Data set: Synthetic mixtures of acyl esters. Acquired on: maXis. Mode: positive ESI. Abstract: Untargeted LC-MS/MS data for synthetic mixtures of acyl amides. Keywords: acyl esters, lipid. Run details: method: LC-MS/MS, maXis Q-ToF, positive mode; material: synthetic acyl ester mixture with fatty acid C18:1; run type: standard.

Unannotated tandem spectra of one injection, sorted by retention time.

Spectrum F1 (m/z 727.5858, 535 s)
intense, above 20% of base peak: 727.585 445.326
moderate, 5-20%: 586.494 585.483 446.332
faint, below 5%: 725.584 724.611 685.450 587.485 449.322 447.346 397.192 351.169 307.151 303.227 253.140 209.077

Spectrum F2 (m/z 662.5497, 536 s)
intense, above 20% of base peak: 662.548
moderate, 5-20%: 343.263
faint, below 5%: 626.524 344.263 307.146 263.236 255.119

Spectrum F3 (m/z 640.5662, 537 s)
intense, above 20% of base peak: 640.568 402.337 376.321
moderate, 5-20%: 403.342 377.326
faint, below 5%: 637.391 385.310 378.321 360.283 353.877 337.123 279.227 256.270

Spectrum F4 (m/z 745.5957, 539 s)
intense, above 20% of base peak: 745.596
faint, below 5%: 745.340

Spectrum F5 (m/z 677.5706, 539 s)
intense, above 20% of base peak: 677.571
moderate, 5-20%: 674.545
faint, below 5%: 675.550

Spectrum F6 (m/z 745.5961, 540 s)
intense, above 20% of base peak: 745.596

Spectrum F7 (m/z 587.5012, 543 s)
intense, above 20% of base peak: 587.502
faint, below 5%: 545.451

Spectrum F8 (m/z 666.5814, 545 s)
intense, above 20% of base peak: 666.581 402.338
moderate, 5-20%: 664.477 663.466 403.340
faint, below 5%: 385.326 350.349

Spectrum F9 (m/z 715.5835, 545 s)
intense, above 20% of base peak: 715.586
moderate, 5-20%: 559.470 546.455 545.452
faint, below 5%: 560.477

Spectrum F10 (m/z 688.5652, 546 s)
intense, above 20% of base peak: 688.563
moderate, 5-20%: 329.154
faint, below 5%: 685.460

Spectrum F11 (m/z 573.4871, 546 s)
intense, above 20% of base peak: 573.485
moderate, 5-20%: 571.520 529.478

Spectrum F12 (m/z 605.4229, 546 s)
intense, above 20% of base peak: 605.422 342.337 325.328 324.324
moderate, 5-20%: 603.409
faint, below 5%: 602.560 363.137 343.339 325.279 209.079 184.174 181.084 153.051
